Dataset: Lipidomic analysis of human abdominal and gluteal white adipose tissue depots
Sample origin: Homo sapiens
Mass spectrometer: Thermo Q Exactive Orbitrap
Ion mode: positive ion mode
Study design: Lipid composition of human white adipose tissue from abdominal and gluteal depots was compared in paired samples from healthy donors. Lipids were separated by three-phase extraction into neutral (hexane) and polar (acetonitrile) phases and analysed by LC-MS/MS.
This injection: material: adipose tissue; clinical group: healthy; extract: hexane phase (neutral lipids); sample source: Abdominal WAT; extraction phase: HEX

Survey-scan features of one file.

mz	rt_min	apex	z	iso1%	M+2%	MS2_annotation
283.175	0.81	9.8e6	-	-	-	C12H27O7+
300.202	0.81	9.7e6	-	-	-	C12H26O7 [M+NH4]+
257.163	0.81	9.1e6	1	16	-
344.228	0.81	6.6e6	-	-	-	C14H30O8 [M+NH4]+
388.254	0.81	3.4e6	1	18	-
432.281	0.81	2.2e6	-	-	-
256.176	0.81	2.2e6	-	-	-	C10H22O6 [M+NH4]+
318.153	0.85	9.5e6	-	-	-
314.218	0.85	3.4e6	-	-	-
328.197	0.85	3.1e6	-	-	-	C13H30NO8+
358.244	0.85	2.2e6	-	-	-
284.171	0.85	1.6e6	-	-	-
251.186	0.89	4.2e6	1	13	3
274.274	1.03	4.7e7	-	-	-
552.412	1.03	4.4e6	1	30	5
508.385	1.03	4.2e6	1	27	5	C26H54NO8+
596.438	1.03	3.9e6	1	35	7
464.359	1.03	3.3e6	1	30	-
640.464	1.03	3.3e6	-	-	-
272.259	1.03	2.9e6	1	18	-
406.281	1.03	2.6e6	1	22	3	C20H40NO7+
684.490	1.03	2.4e6	-	-	-
290.269	1.03	2.2e6	1	18	-	C16H36NO3+
420.333	1.03	2.1e6	1	22	-
300.290	1.03	1.7e6	1	17	-	C18H38NO2+
728.516	1.03	1.6e6	1	42	11
320.207	1.39	4.8e6	-	-	-	C15H30NO6+
294.207	1.47	6.5e7	1	19	2	C17H28NO3+
322.238	1.47	3.2e7	1	19	2
277.180	1.47	7.8e6	1	18	-	C17H25O3+
315.136	1.47	2.6e6	1	19	-
308.222	1.47	2.5e6	1	22	-
299.162	1.47	2.0e6	-	-	-
267.196	1.57	2.6e6	1	18	-	C16H27O3+
301.141	1.84	5.1e6	1	18	-
279.160	1.84	2.8e6	1	18	-	C16H23O4+
399.251	1.88	5.2e6	1	20	-	C18H40O7P+
546.401	2.28	1.6e6	1	32	6	C29H56NO8+
502.375	2.37	3.4e6	1	31	6	C27H52NO7+
458.348	2.41	4.2e6	1	26	4
414.322	2.50	3.5e6	1	25	4
370.296	2.55	2.0e6	1	22	-	C21H40NO4+
343.204	2.59	4.2e6	1	20	-	C18H32O4P+
714.470	3.35	6.0e6	1	46	12
719.425	3.35	2.7e6	1	41	11
735.399	3.35	2.3e6	1	46	15
674.463	3.39	6.7e6	1	43	10
679.419	3.39	2.1e6	1	44	10
695.392	3.39	1.6e6	1	42	14
315.253	3.53	2.5e6	1	19	-	Dibutyl sebacate, C18H34O4 [M+H]+
440.411	3.75	1.2e7	1	30	4	C27H54NO3+
404.301	3.84	7.2e6	1	23	-	C21H42NO6+
409.257	3.84	3.4e6	1	24	-
432.333	3.84	3.2e6	1	24	-
406.281	4.19	2.0e6	1	22	-	C20H40NO7+
383.205	4.24	4.2e6	-	-	-
362.298	4.91	2.0e6	2	52	-
468.442	5.17	1.4e7	1	32	5
448.322	5.17	2.6e6	1	30	-
615.456	5.17	2.1e6	2	69	-
593.443	5.22	2.2e6	2	66	-
571.430	5.26	2.4e6	2	65	-
284.295	5.31	2.6e6	1	20	-
659.482	5.31	1.7e6	1	30	-
549.417	5.35	2.2e6	1	21	-
637.469	5.40	1.9e6	2	70	-
527.404	5.40	1.8e6	-	-	-
950.636	5.45	3.0e6	1	62	-
391.285	5.53	3.6e7	1	26	-
413.267	5.53	2.3e7	1	26	4
436.343	5.53	1.5e7	1	28	5
429.241	5.53	4.1e6	1	28	6
554.479	5.67	3.7e6	1	38	7	C33H64NO5+
402.358	5.67	1.7e6	1	24	-
371.316	5.71	4.4e7	1	25	3	Di(2-ethylhexyl) adipate, C22H42O4 [M+H]+
393.298	5.71	3.1e7	1	25	3
416.374	5.71	1.6e7	1	26	4	C24H50NO4+
388.343	5.71	6.7e6	1	25	-	C22H46NO4+
409.272	5.71	3.3e6	1	25	-
550.390	5.76	1.6e6	1	40	-
368.426	5.89	4.4e6	1	29	4
934.641	5.98	2.5e7	1	62	21
955.570	5.98	8.2e6	1	62	25
939.596	5.98	8.0e6	1	63	20
962.672	5.98	4.3e6	1	70	21
476.330	6.07	1.7e6	1	27	6
422.400	6.16	6.2e6	1	30	5	C27H52NO2+
419.316	6.29	3.3e6	1	27	4	C26H43O4+
441.298	6.29	2.7e6	1	29	4
376.315	6.29	1.7e6	2	51	-
503.329	6.47	1.2e7	1	33	6
548.387	6.47	4.7e6	1	34	-
520.356	6.47	3.8e6	1	33	-
312.326	6.69	1.8e6	1	23	-
433.332	6.82	2.5e6	1	30	5
455.314	6.82	2.0e6	1	29	4
488.396	6.86	6.8e6	1	30	5	C27H54NO6+
493.351	6.86	3.9e6	1	30	5
516.427	6.86	2.8e6	1	32	6	C29H54O6 [M+NH4]+
492.405	7.26	9.7e6	1	33	6	C30H54NO4+
448.351	7.26	7.6e6	-	-	-
469.330	7.31	2.1e7	1	31	5
485.303	7.31	4.5e6	1	32	6
447.348	7.62	2.6e7	-	-	-
461.363	7.62	2.5e6	1	33	6
483.345	7.80	3.0e6	1	32	5
516.427	8.02	9.7e6	1	32	6	C29H54O6 [M+NH4]+
521.382	8.02	5.7e6	1	32	6	C29H54O6 [M+Na]+
544.458	8.02	2.8e6	1	37	7
537.356	8.02	1.8e6	1	30	7
429.373	8.15	1.8e6	1	30	5	C29H49O2+
553.391	8.33	1.8e6	1	32	5
531.409	8.37	1.9e6	1	32	7
450.431	8.42	4.0e6	1	32	5	C29H56NO2+
950.804	8.42	2.2e6	1	65	22
955.759	8.42	1.7e6	1	58	19
1194.821	8.64	4.4e6	1	80	33
544.458	9.31	8.8e6	1	35	7	C31H58O6 [M+NH4]+
549.414	9.31	5.6e6	1	33	7	C31H58O6 [M+Na]+
572.489	9.31	2.1e6	1	35	8
429.374	9.49	1.7e6	-	-	-	C29H49O2+
430.381	9.53	3.7e6	1	30	5
452.363	9.53	2.7e6	1	32	5
460.334	9.66	2.0e6	-	-	-
385.347	9.75	3.1e6	1	30	-
490.426	10.38	3.4e6	1	36	6	alpha-TOCHOPHERYL ACETATE, C31H52O3 [M+NH4]+
663.455	10.61	4.1e8	1	47	11	Tris(2,4-di-tert-butylphenyl)phosphate, C42H63O4P [M+H]+
680.480	10.61	3.1e8	1	48	11
685.435	10.61	7.4e7	1	46	11
708.511	10.61	5.5e7	1	51	12
723.510	10.61	1.6e7	1	50	14
701.409	10.61	1.2e7	1	44	13
694.496	10.61	8.2e6	1	48	12
726.462	10.61	4.7e6	1	52	13
572.489	10.61	2.0e6	1	39	-	TG 30:0, C33H62O6 [M+NH4]+
722.529	10.61	1.8e6	-	-	-
764.574	10.65	3.5e6	1	70	15
663.513	10.65	2.0e6	1	62	-
610.185	10.69	5.5e6	1	57	36
537.396	11.10	1.9e7	1	33	5
532.441	11.10	9.2e6	1	34	4
560.472	11.10	3.2e6	1	36	5
515.414	11.10	3.0e6	-	-	-
553.370	11.10	2.6e6	1	33	11
537.536	11.77	8.9e6	1	37	7
684.204	11.77	8.8e6	1	66	49
559.518	11.77	5.7e6	1	39	7
679.432	12.00	1.1e7	1	48	11
724.490	12.00	4.9e6	1	50	13
717.388	12.00	2.7e6	1	47	18
589.481	12.04	3.3e6	1	38	8	C35H66O5 [M+Na]+
584.526	12.04	2.6e6	1	37	8	DG 32:1, C35H66O5 [M+NH4]+
636.557	12.22	9.8e6	1	42	11	DG 36:3, C39H70O5 [M+NH4]+
641.512	12.22	6.0e6	1	43	9
383.205	12.26	3.4e6	-	-	-
610.542	12.31	1.1e7	1	41	9
615.497	12.31	8.4e6	1	40	9
624.237	12.35	8.2e6	1	59	41
548.505	12.97	3.6e7	1	39	8
569.434	12.97	1.2e7	1	37	8
576.536	12.97	3.2e6	1	40	9
553.460	12.97	3.0e6	1	45	8
475.415	12.97	2.6e6	1	36	5
758.223	13.02	6.6e6	1	72	55
565.567	13.37	1.8e7	1	40	8
638.573	13.37	1.6e7	1	43	10	DG 36:2, C39H72O5 [M+NH4]+
643.528	13.37	1.3e7	1	43	10	C39H72NaO5+
587.549	13.37	7.7e6	1	41	8
659.502	13.37	2.3e6	1	40	-	C39H72KO5+
610.625	13.37	2.1e6	1	46	9
662.572	13.46	2.0e6	1	45	22	C41H76NO5+
628.552	13.46	1.6e6	1	40	10	TG 34:0, C37H70O6 [M+NH4]+
339.289	13.46	1.6e6	1	25	-	C21H39O3+
617.512	13.50	2.3e7	1	41	9	C37H70NaO5+
612.557	13.50	1.8e7	1	42	10	DG 34:1, C37H70O5 [M+NH4]+
633.486	13.50	3.5e6	1	39	-
698.256	13.59	1.4e7	1	68	51
591.497	13.64	2.6e6	1	37	8
391.285	13.82	5.4e6	1	26	-
654.568	14.00	4.2e6	1	43	11	TG 36:1, C39H72O6 [M+NH4]+
659.523	14.00	2.6e6	1	41	10
766.656	14.04	1.8e6	1	51	15
711.554	14.09	1.7e6	1	49	13	C43H76NaO6+
832.241	14.13	3.4e6	1	80	67
706.599	14.13	2.9e6	1	48	-	TG 40:3, C43H76O6 [M+NH4]+
628.552	14.13	2.6e6	1	38	8
647.460	14.22	1.6e8	1	46	11
680.582	14.22	8.5e6	1	43	11	C41H78NO6+
685.538	14.22	3.5e6	1	43	10
772.275	14.76	1.1e7	1	76	61
656.583	14.84	4.2e6	1	42	10	TG 36:0, C39H74O6 [M+NH4]+
661.539	14.84	2.8e6	1	42	11	C39H74NaO6+
593.599	14.93	6.4e6	1	43	9
615.581	14.93	3.2e6	1	42	9
645.544	14.93	3.0e6	1	44	9
640.589	14.93	2.8e6	1	41	11	DG 36:1, C39H74O5 [M+NH4]+
906.260	15.16	1.6e6	1	89	77
708.615	15.25	1.0e7	1	49	-	TG 40:2, C43H78O6 [M+NH4]+
713.570	15.25	6.1e6	1	47	12	C43H78NaO6+
739.585	15.25	2.7e6	1	48	13
734.630	15.29	4.3e6	1	50	-	TG 42:3, C45H80O6 [M+NH4]+
606.619	15.33	4.2e6	1	41	10	C40H80NO2+
682.599	15.38	2.1e7	1	45	11	TG 38:1, C41H76O6 [M+NH4]+
687.554	15.38	1.2e7	1	46	11	C41H76O6 [M+Na]+
703.528	15.38	2.4e6	1	49	15
656.584	15.56	2.5e6	1	45	-	TG 36:0, C39H74O6 [M+NH4]+
413.267	15.78	4.0e6	1	28	-
846.294	15.82	6.7e6	1	82	68
710.630	16.09	2.9e7	1	49	14	TG 40:1, C43H80O6 [M+NH4]+
715.585	16.09	1.6e7	1	47	12	C43H80O6 [M+Na]+
731.559	16.09	3.0e6	1	47	17
705.544	16.14	1.9e6	1	44	13
684.614	16.18	2.0e7	1	47	11	TG 38:0, C41H78O6 [M+NH4]+
689.570	16.18	9.3e6	1	45	11	C41H78NaO6+
862.750	16.18	4.1e6	1	57	-	C53H100NO7+
867.705	16.18	3.1e6	1	61	-
736.646	16.23	4.1e7	1	50	15
741.601	16.23	1.9e7	1	49	13
764.671	16.23	4.5e6	1	43	12
757.575	16.23	4.0e6	1	47	16
914.781	16.27	3.6e6	1	62	-
919.736	16.27	2.8e6	1	64	-
836.734	16.27	2.8e6	1	57	-
841.689	16.27	2.0e6	1	61	27
888.765	16.36	6.4e6	1	62	-	C55H102NO7+
893.720	16.36	4.9e6	1	62	-	C55H98NaO7+
798.661	16.45	2.1e6	1	55	20	C50H88NO6+
788.676	16.50	2.1e7	1	55	18	TG 46:4, C49H86O6 [M+NH4]+
793.632	16.50	1.0e7	1	55	15	C49H86NaO6+
809.606	16.50	2.3e6	1	49	18
762.661	16.59	2.8e7	1	53	-	TG 44:3, C47H84O6 [M+NH4]+
767.616	16.59	1.3e7	1	52	14	C47H84NaO6+
783.591	16.59	2.6e6	1	50	18
814.692	16.63	2.0e7	1	56	19	TG 48:5, C51H88O6 [M+NH4]+
819.647	16.63	9.5e6	1	57	16	C51H88NaO6+
634.650	16.63	2.4e6	1	46	-
835.622	16.63	2.1e6	1	58	21
864.708	16.68	1.8e6	1	56	-
920.312	16.73	5.1e6	1	86	75
812.677	16.73	3.5e6	1	55	-	TG 48:6, C51H86O6 [M+NH4]+
817.632	16.73	2.0e6	1	54	-	C51H86O6 [M+Na]+
724.646	16.77	4.4e6	1	48	14	TG 41:1, C44H82O6 [M+NH4]+
729.601	16.77	2.3e6	1	49	14	C44H82NaO6+
698.630	16.82	3.1e6	1	45	11	C42H84NO6+
703.586	16.82	1.7e6	1	44	11	C42H80NaO6+
536.439	16.86	1.6e6	1	43	-
750.661	16.91	4.4e6	1	53	-	TG 43:2, C46H84O6 [M+NH4]+
755.617	16.91	2.4e6	1	52	15	C46H84O6 [M+Na]+
699.597	17.04	4.3e6	1	46	11
869.720	17.04	3.5e6	1	55	-	C53H98NaO7+
897.695	17.04	2.9e6	1	61	22
721.579	17.04	2.8e6	1	48	12
845.664	17.09	3.8e6	1	60	-
871.734	17.09	1.8e6	1	46	14
840.708	17.13	8.6e6	1	57	-	TG 50:6, C53H90O6 [M+NH4]+
921.751	17.18	7.8e6	1	67	-
838.749	17.18	2.3e6	1	58	-
916.796	17.22	1.3e7	1	65	-
743.616	17.27	3.8e7	1	51	13
759.590	17.27	6.6e6	1	48	18
802.691	17.27	2.3e6	1	50	-	TG 47:4, C50H88O6 [M+NH4]+
738.661	17.31	2.2e8	1	50	13
890.781	17.31	3.4e7	1	59	-	C55H100O7 [M+NH4]+
895.736	17.31	1.4e7	1	58	27
911.710	17.31	1.7e6	1	54	-
790.692	17.35	2.2e8	1	53	16	TG 46:3, C49H88O6 [M+NH4]+
795.647	17.35	3.1e7	1	54	15	C49H88O6 [M+Na]+
811.622	17.35	5.8e6	1	55	21
776.676	17.35	3.2e6	1	54	-	TG 45:3, C48H86O6 [M+NH4]+
826.691	17.35	2.4e6	1	68	-
467.410	17.40	2.4e6	1	29	-
733.575	17.40	2.1e6	1	49	-
764.677	17.44	2.7e8	1	52	15
712.646	17.44	1.2e8	1	49	13	TG 40:0, C43H82O6 [M+NH4]+
717.601	17.44	1.4e7	1	45	12	C43H82O6 [M+Na]+
816.708	17.49	2.1e8	1	57	17
769.631	17.49	3.1e7	1	55	15
864.765	17.49	9.9e6	1	63	-	C53H98O7 [M+NH4]+
800.676	17.49	8.8e6	1	56	-	C50H90NO6+
785.606	17.49	6.0e6	1	55	18
764.604	17.49	1.7e6	1	54	-
821.663	17.58	3.0e7	1	55	16
837.638	17.58	6.3e6	1	55	20
994.330	17.58	3.5e6	1	90	77
880.717	17.62	1.6e7	1	61	23
885.670	17.62	2.4e6	1	66	-
866.724	17.71	1.2e7	1	64	-	TG 52:7, C55H92O6 [M+NH4]+
871.682	17.71	2.0e6	1	65	-	C55H92NaO6+
842.723	17.75	1.3e8	1	58	-	TG 50:5, C53H92O6 [M+NH4]+
868.739	17.75	7.0e7	1	61	-
847.678	17.75	1.9e7	1	58	-
863.653	17.75	4.0e6	1	60	-
894.755	17.84	9.3e7	1	61	21
840.708	17.84	2.2e7	1	59	-	TG 50:6, C53H90O6 [M+NH4]+
892.739	17.84	1.2e7	1	64	-	TG 54:8, C57H94O6 [M+NH4]+
845.664	17.84	3.8e6	1	57	-
897.693	17.84	1.8e6	1	67	-	C57H94NaO6+
752.677	17.93	3.3e7	1	51	14	TG 43:1, C46H86O6 [M+NH4]+
899.710	17.93	1.6e7	1	62	21
757.632	17.93	6.5e6	1	51	13	C46H86NaO6+
915.684	17.93	3.7e6	1	64	-
804.708	17.97	2.6e7	1	54	-	TG 47:3, C50H90O6 [M+NH4]+
944.770	17.97	6.2e6	1	68	-	TG 58:10, C61H98O6 [M+NH4]+
809.664	17.97	5.2e6	1	56	17
920.823	17.97	5.0e6	1	50	-
778.693	18.02	3.3e7	1	54	16	TG 45:2, C48H88O6 [M+NH4]+
726.661	18.02	1.9e7	1	45	14	TG 41:0, C44H84O6 [M+NH4]+
783.648	18.02	7.8e6	1	52	15	C48H88O6 [M+Na]+
923.770	18.02	6.1e6	1	59	37
731.617	18.02	4.1e6	1	50	14
873.694	18.11	1.5e7	1	60	20
897.757	18.11	7.9e6	1	60	36	C55H102NaO7+
894.806	18.11	6.1e6	1	46	13
889.669	18.11	3.2e6	1	67	-
835.679	18.15	3.0e6	1	60	16	C52H92O6 [M+Na]+
923.711	18.15	1.7e6	1	67	-
830.724	18.20	1.6e7	1	58	-	TG 49:4, C52H92O6 [M+NH4]+
918.755	18.20	7.6e6	1	64	-	C59H100NO6+
882.754	18.24	7.4e6	1	57	-	TG 53:6, C56H96O6 [M+NH4]+
925.725	18.24	2.8e6	1	69	41
813.638	18.28	5.9e6	1	58	23
866.779	18.28	3.9e6	1	55	24
862.749	18.28	1.8e6	1	65	-
797.663	18.33	4.1e7	1	56	15
856.739	18.33	1.7e7	1	63	-	TG 51:5, C54H94O6 [M+NH4]+
865.656	18.33	2.1e6	-	-	-
793.651	18.33	1.8e6	-	-	-
521.457	18.41	5.6e6	1	38	-	C33H61O4+
549.489	18.41	4.0e6	1	35	-
836.732	18.41	3.5e6	1	66	30
818.724	18.46	1.2e9	1	56	17
766.693	18.46	7.6e8	1	52	14	TG 44:1, C47H88O6 [M+NH4]+
823.678	18.46	4.1e7	1	56	18
771.648	18.46	2.8e7	1	53	15	C47H88O6 [M+Na]+
918.812	18.46	1.7e7	1	71	-
839.653	18.46	6.6e6	1	53	28
493.425	18.46	4.0e6	1	32	-	C31H57O4+
787.623	18.46	3.4e6	1	52	20
519.441	18.46	2.8e6	1	36	-
891.667	18.46	2.8e6	-	-	-
906.808	18.46	2.4e6	1	58	-
601.521	18.46	1.7e6	1	54	-	C39H70O5 [M+H-H2O]+
577.518	18.50	1.9e6	1	33	-
792.785	18.55	5.3e6	1	46	-
792.647	18.55	4.3e6	-	-	-
792.807	18.55	1.8e6	-	-	-
792.708	18.59	7.6e8	1	55	16	TG 46:2, C49H90O6 [M+NH4]+
740.677	18.59	2.8e8	1	51	14
892.797	18.59	1.7e7	1	63	-	C55H106NO7+
745.632	18.59	1.0e7	1	55	14
495.442	18.59	5.3e6	1	36	-
467.410	18.59	4.3e6	1	27	-
547.472	18.59	2.6e6	1	38	-	C35H63O4+
523.472	18.59	2.5e6	-	-	-
575.505	18.59	2.1e6	1	36	-	C37H67O4+
944.768	18.63	2.3e6	1	59	-	C61H102NO6+
587.554	18.68	2.8e6	1	34	-
844.655	18.72	4.1e6	1	55	-
844.823	18.72	3.8e6	1	54	-
844.807	18.72	3.0e6	1	57	-
914.781	18.72	1.6e6	1	75	-
896.770	18.76	7.1e8	1	62	20	TG 54:6, C57H98O6 [M+NH4]+
844.739	18.76	6.0e8	1	58	18	TG 50:4, C53H94O6 [M+NH4]+
901.725	18.76	2.9e7	1	58	20	C57H98O6 [M+Na]+
849.694	18.76	2.5e7	1	61	20	C53H94NaO6+
917.702	18.76	4.9e6	1	56	-
969.715	18.76	2.2e6	1	59	-
894.755	18.81	5.9e7	1	65	-
946.786	18.81	4.0e7	1	69	-
865.667	18.81	4.3e6	1	61	23
896.696	18.81	3.3e6	-	-	-
899.711	18.81	2.7e6	1	66	-
754.692	18.85	3.3e7	-	-	-	TG 43:0, C46H88O6 [M+NH4]+
756.700	18.85	5.1e6	-	-	-
888.766	18.85	4.0e6	1	63	-	C55H98O7 [M+NH4]+
951.739	18.85	1.8e6	1	74	-
870.755	18.89	7.6e8	1	60	-	TG 52:5, C55H96O6 [M+NH4]+
752.674	18.89	1.9e6	1	40	-
944.702	18.89	1.7e6	-	-	-
868.740	18.94	4.8e7	1	66	-	TG 52:6, C55H94O6 [M+NH4]+
875.710	18.94	3.3e7	1	59	-	C55H96O6 [M+Na]+
891.685	18.94	5.9e6	1	59	-
870.826	18.94	3.4e6	-	-	-
870.642	18.94	1.7e6	-	-	-
920.770	18.98	9.5e7	1	63	-
925.724	18.98	5.1e6	1	60	-
873.698	18.98	3.3e6	1	58	-
972.799	18.98	2.2e6	1	75	-	TG 60:10, C63H102O6 [M+NH4]+
832.740	19.02	1.4e8	1	58	18	TG 49:3, C52H94O6 [M+NH4]+
780.709	19.02	1.3e8	1	53	16	TG 45:1, C48H90O6 [M+NH4]+
785.663	19.02	8.8e6	1	59	17	C48H90NaO6+
837.694	19.07	9.6e6	1	64	15
912.762	19.07	2.2e6	1	77	-
853.667	19.07	1.7e6	-	-	-
889.726	19.11	3.9e6	1	60	-
804.779	19.11	2.1e6	1	58	-
806.724	19.15	1.4e8	1	56	17	TG 47:2, C50H92O6 [M+NH4]+
858.755	19.15	1.2e8	1	62	20	TG 51:4, C54H96O6 [M+NH4]+
754.693	19.15	6.1e7	1	49	14	TG 43:0, C46H88O6 [M+NH4]+
884.770	19.15	5.9e7	1	57	17
